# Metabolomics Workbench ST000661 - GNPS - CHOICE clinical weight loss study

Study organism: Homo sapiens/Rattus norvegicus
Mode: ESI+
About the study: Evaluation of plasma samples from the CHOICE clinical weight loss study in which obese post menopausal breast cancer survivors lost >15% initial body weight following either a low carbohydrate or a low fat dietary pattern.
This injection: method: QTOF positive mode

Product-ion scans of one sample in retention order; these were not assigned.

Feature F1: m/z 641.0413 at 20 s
131.0705; 3
183.0782; 6
411.0334; 34
413.0119; 24
580.8131; 17
587.0413; 35
605.0568; 100
623.2610; 18
624.2448; 30

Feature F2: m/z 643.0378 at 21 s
177.1096; 9
328.9353; 60
350.9477; 19
413.0062; 14
413.0347; 68
449.0017; 71
524.9933; 15
581.1813; 24
582.8029; 16
587.0643; 48
589.0527; 32
605.0701; 8
607.0479; 33
625.0126; 100
625.2918; 50
634.3868; 25

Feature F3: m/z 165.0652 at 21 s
65.0438; 13
77.0381; 5
82.9464; 100
82.9980; 10
83.0385; 3
85.0650; 3
92.0548; 5
104.9940; 64
124.0837; 12
137.0691; 54
147.0505; 15
147.0582; 10
165.0658; 47

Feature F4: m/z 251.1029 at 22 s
79.0620; 13
94.0667; 35
121.0292; 24
123.0872; 8
128.0607; 16
130.0526; 17
135.0023; 100
137.0586; 17
140.0682; 9
146.0587; 26
146.0711; 26
149.0233; 62
150.0981; 27
168.9427; 9
168.9505; 28
191.0107; 60
191.0405; 15
192.0610; 20
193.1299; 71
205.1181; 83
209.0964; 21
223.9716; 60
223.9780; 11
233.0728; 33
233.1113; 22
233.1212; 44

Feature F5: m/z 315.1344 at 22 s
114.8935; 4
116.0777; 2
116.8889; 6
118.8848; 2
147.1129; 3
150.9184; 3
150.9766; 53
166.9496; 11
171.0905; 6
182.1003; 6
183.1116; 4
184.1011; 5
193.0136; 2
199.1214; 3
210.0904; 7
212.0957; 3
213.0990; 3
217.0201; 4
224.1030; 4
226.1125; 3
227.1173; 18
227.1392; 4
232.9870; 60
233.0588; 7
240.0839; 10
253.1348; 3
254.9774; 34
255.1114; 12
269.1278; 20
287.1466; 31
297.0752; 15
297.1208; 32
297.2200; 3
298.1181; 8
298.1875; 5
315.1373; 100

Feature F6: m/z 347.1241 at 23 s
85.0672; 6
119.0856; 3
131.0839; 2
136.9393; 12
138.9729; 3
150.9769; 3
166.9496; 100
182.9678; 4
182.9818; 4
185.1281; 2
197.1314; 3
209.1313; 3
215.1446; 3
218.9457; 5
229.1577; 3
241.1160; 5
243.1427; 2
248.9528; 5
248.9820; 3
249.0262; 8
249.0488; 2
259.1989; 3
264.9329; 2
264.9972; 3
265.0577; 7
269.1905; 11
270.8248; 2
271.1708; 2
283.2039; 2
285.2039; 6
287.1992; 7
301.1703; 3
303.0215; 5
311.1969; 9
329.1851; 7
329.2120; 5

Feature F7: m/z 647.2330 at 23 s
136.9395; 61
138.9385; 52
218.9394; 35
220.9411; 52
234.9153; 31
270.9443; 59
284.9727; 35
286.9285; 26
286.9729; 34
292.8750; 32
300.9451; 92
302.9438; 90
316.9211; 35
318.9204; 69
368.9340; 40
368.9863; 22
382.9521; 23
384.9475; 32
400.9100; 39
450.9338; 48
464.9535; 47
466.9052; 47
466.9505; 73
467.0176; 23
480.9279; 44
482.9231; 78
548.7892; 33
548.8914; 39
548.9139; 36
548.9614; 100
549.2296; 25
564.9303; 74
565.1755; 23
587.1392; 51
588.2104; 22
629.2257; 25

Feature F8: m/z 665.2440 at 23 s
136.9386; 44
289.0538; 20
300.9529; 30
302.9512; 29
302.9724; 16
304.9509; 16
315.1271; 31
316.9172; 18
318.9230; 47
320.9251; 16
332.8850; 17
355.0725; 21
371.0667; 100
371.0973; 28
387.0530; 20
387.0955; 23
400.9265; 26
469.0426; 89
469.1526; 28
469.2003; 48
482.9357; 30
485.0429; 16
485.0753; 24
511.1983; 21
564.9274; 17
565.0682; 17
566.9151; 24
566.9706; 52
567.0082; 23
567.0223; 33
567.1004; 31
567.2032; 41
604.9979; 63
605.1378; 18
647.2400; 19
665.2418; 87

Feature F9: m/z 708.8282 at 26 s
136.9394; 23
176.8753; 7
218.9427; 17
234.9176; 64
316.9199; 57
332.8938; 68
414.8978; 50
430.8672; 13
446.9655; 2
512.8754; 93
528.8474; 13
610.7131; 3
610.7567; 2
610.7811; 2
610.8505; 100
610.9188; 5
708.8319; 49

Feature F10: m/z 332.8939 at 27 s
136.9399; 100
234.9160; 61
234.9760; 3
272.9419; 3
332.8937; 12

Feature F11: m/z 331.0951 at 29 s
56.9683; 9
72.9618; 8
82.0021; 6
95.0917; 2
109.9907; 4
121.0060; 22
124.0063; 23
126.0183; 8
126.0298; 8
136.0081; 8
151.0175; 3
153.0350; 3
163.0529; 14
166.0189; 9
169.0635; 15
170.0116; 18
171.0806; 9
179.0460; 9
181.0671; 27
183.0412; 3
207.0434; 51
225.0541; 87
227.1044; 7
243.0748; 49
251.0359; 39
267.1731; 4
267.1938; 11
269.0428; 46
270.9458; 100
285.1859; 36
287.0534; 95
287.0760; 15
305.0657; 8
313.1834; 20
313.2312; 16
331.0912; 72

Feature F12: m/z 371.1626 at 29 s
59.0594; 2
59.0647; 2
59.0693; 1
116.9684; 36
118.9854; 2
129.0558; 2
133.1013; 2
161.0394; 2
184.8549; 3
192.8940; 3
195.0368; 49
214.1766; 1
224.1518; 3
225.1614; 4
237.0883; 4
248.9545; 1
259.1992; 4
267.0048; 1
268.9495; 5
278.1790; 10
293.0034; 10
301.1253; 1
310.9950; 7
311.1070; 6
329.0088; 20
336.2589; 4
353.0409; 6
353.2508; 8
354.2457; 4
371.1642; 100

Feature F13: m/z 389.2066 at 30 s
116.9680; 36
134.9776; 5
195.0355; 100
371.0529; 20

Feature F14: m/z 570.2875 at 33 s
116.9682; 12
134.9781; 2
195.0356; 100
376.2601; 2
570.2891; 58

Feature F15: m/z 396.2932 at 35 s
149.0226; 2
293.2013; 2
303.1869; 2
304.1906; 3
377.2615; 4
378.2658; 10
379.2112; 3
379.2673; 100
396.2957; 11

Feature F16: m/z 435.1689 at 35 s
59.0643; 3
82.9916; 2
83.0519; 2
117.0107; 11
129.0100; 2
135.0202; 4
147.0201; 6
159.0182; 3
165.0304; 20
183.0413; 28
198.9890; 2
228.2885; 1
229.0017; 59
302.1855; 3
361.0929; 2
375.1814; 2
376.2593; 29
379.1070; 15
417.1519; 3
417.1829; 2
435.1701; 100

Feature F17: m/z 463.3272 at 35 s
88.0778; 7
195.0347; 22
209.1267; 11
269.1423; 6
302.1825; 2
376.2574; 100
376.2863; 4
463.3240; 86

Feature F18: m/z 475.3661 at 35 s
59.0633; 5
60.0649; 2
100.1107; 8
119.0845; 2
256.9685; 2
292.1979; 2
293.1874; 3
298.1904; 2
302.1850; 5
353.1754; 4
355.0734; 2
355.1611; 2
375.0757; 2
376.2279; 3
376.2595; 72
397.1717; 7
414.2023; 2
414.9613; 2
415.1820; 7
415.2065; 20
415.2251; 3
416.2130; 3
433.1864; 3
434.1712; 3
457.3319; 4
475.3649; 100

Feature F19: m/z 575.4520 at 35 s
142.1590; 33
200.1998; 33
376.2593; 21
381.2631; 1
474.1183; 1
495.1459; 1
497.1474; 1
515.1440; 1
515.1591; 1
515.2208; 1
558.2093; 1
575.4539; 100

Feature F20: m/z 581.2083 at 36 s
116.9684; 9
142.1581; 2
195.0344; 100
376.2623; 6
463.2094; 2
537.2433; 2
581.2025; 10

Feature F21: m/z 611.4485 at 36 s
119.0879; 1
195.0346; 7
196.0392; 5
197.0408; 1
219.1741; 31
235.0607; 1
235.1862; 3
356.0688; 1
376.2588; 48
399.2426; 1
416.0425; 2
533.2065; 1
551.2141; 2
555.1055; 4
611.4523; 100

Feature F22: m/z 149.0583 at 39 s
51.0274; 6
53.0435; 5
65.0414; 6
77.0401; 42
93.0365; 3
105.0339; 66
121.0287; 7
149.0591; 100

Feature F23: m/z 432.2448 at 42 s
107.0893; 7
116.9665; 5
119.0857; 58
129.0532; 4
135.0807; 32
147.0641; 3
175.0162; 12
195.0345; 8
196.0403; 4
231.0784; 6
237.0853; 4
238.0842; 6
275.0727; 5
279.0956; 3
281.1429; 7
331.1289; 51
387.1935; 71
390.9709; 10
391.1897; 2
396.3105; 4
415.2113; 100
415.2582; 2
432.2490; 48

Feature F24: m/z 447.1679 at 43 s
59.0659; 13
83.0483; 5
116.9691; 10
147.1152; 3
159.0762; 3
161.0348; 3
165.0308; 34
175.0130; 8
195.0358; 20
196.0402; 2
227.0447; 2
239.0524; 3
241.0597; 8
253.0915; 12
253.1124; 3
259.0113; 15
275.0663; 4
297.1236; 16
302.0388; 3
331.1308; 59
332.1327; 4
335.0437; 25
353.1886; 70
371.0502; 8
387.0227; 5
387.1927; 91
387.6502; 3
389.0637; 4
389.0880; 4
391.1025; 58
391.1418; 28
429.0092; 2
429.3167; 4
447.1689; 100

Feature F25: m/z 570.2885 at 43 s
116.9686; 10
134.9794; 3
195.0355; 100
376.2576; 2
570.2869; 84

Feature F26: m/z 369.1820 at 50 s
55.0568; 5
83.0500; 14
93.0709; 4
121.0677; 9
129.0581; 4
129.0712; 2
132.9776; 3
155.0817; 2
175.0139; 9
193.0360; 4
193.0850; 6
227.0478; 17
257.0607; 17
269.1029; 4
309.1841; 7
313.1212; 100
369.1828; 94

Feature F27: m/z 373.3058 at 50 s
59.0644; 100
59.0734; 30
109.0986; 14
116.9672; 25
189.1216; 19
226.0470; 14
338.2794; 8
355.1595; 26
373.3102; 64

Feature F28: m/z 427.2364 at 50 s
59.0645; 56
232.9897; 18
233.0077; 4
233.1161; 7
293.0146; 2
427.2409; 100

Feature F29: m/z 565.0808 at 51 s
195.0363; 21
268.9495; 3
310.9918; 5
329.0085; 14
371.0549; 100
565.0856; 6

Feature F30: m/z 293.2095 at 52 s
98.9800; 1
146.8736; 12
148.8888; 7
149.0975; 1
167.0517; 3
232.9858; 17
235.0712; 1
237.1130; 5
256.9639; 15
293.2076; 100

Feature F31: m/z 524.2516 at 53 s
331.1301; 11
377.0893; 7
387.1909; 10
395.1023; 17
433.1507; 10
449.7438; 2
451.1644; 100
507.2273; 7
524.2531; 9

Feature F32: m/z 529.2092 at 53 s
195.0335; 3
409.1756; 23
471.6626; 2
473.1453; 100
529.2102; 34

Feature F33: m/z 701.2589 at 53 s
116.9678; 6
195.0357; 56
451.1660; 9
645.1886; 13
701.2539; 100

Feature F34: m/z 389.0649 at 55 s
116.9682; 32
134.9792; 4
152.9891; 3
195.0359; 100
371.0536; 16
389.0630; 5

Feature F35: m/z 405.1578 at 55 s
116.9670; 4
119.0418; 7
129.0688; 3
175.0148; 35
195.0333; 18
195.0601; 6
196.0362; 5
227.0462; 4
293.0324; 20
293.0495; 7
347.9995; 4
349.0958; 100
368.9874; 4
405.1611; 63

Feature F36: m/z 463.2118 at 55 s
59.0632; 51
59.0842; 7
195.0499; 4
299.0504; 8
342.0177; 3
463.2098; 100

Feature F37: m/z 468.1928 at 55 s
184.0736; 9
184.0844; 3
275.0779; 5
331.1296; 26
377.0872; 11
387.1900; 2
395.1012; 39
427.1521; 8
433.1614; 16
451.1660; 100
468.1969; 13

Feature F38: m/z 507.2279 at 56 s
195.0376; 13
331.1313; 31
365.1484; 6
377.0968; 9
395.1031; 61
405.9499; 6
451.1667; 100
489.1148; 7
507.2224; 11

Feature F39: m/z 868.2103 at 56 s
559.1434; 7
570.1740; 6
614.1621; 100
632.1857; 2
674.1812; 15
808.1917; 74
865.4729; 2
868.2108; 97

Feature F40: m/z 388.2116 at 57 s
116.9701; 8
163.0767; 11
175.0144; 34
194.0534; 2
196.0417; 17
231.0802; 7
259.0718; 12
315.1343; 55
370.0287; 23
371.1969; 100
371.2337; 20
371.3192; 13
388.2121; 98
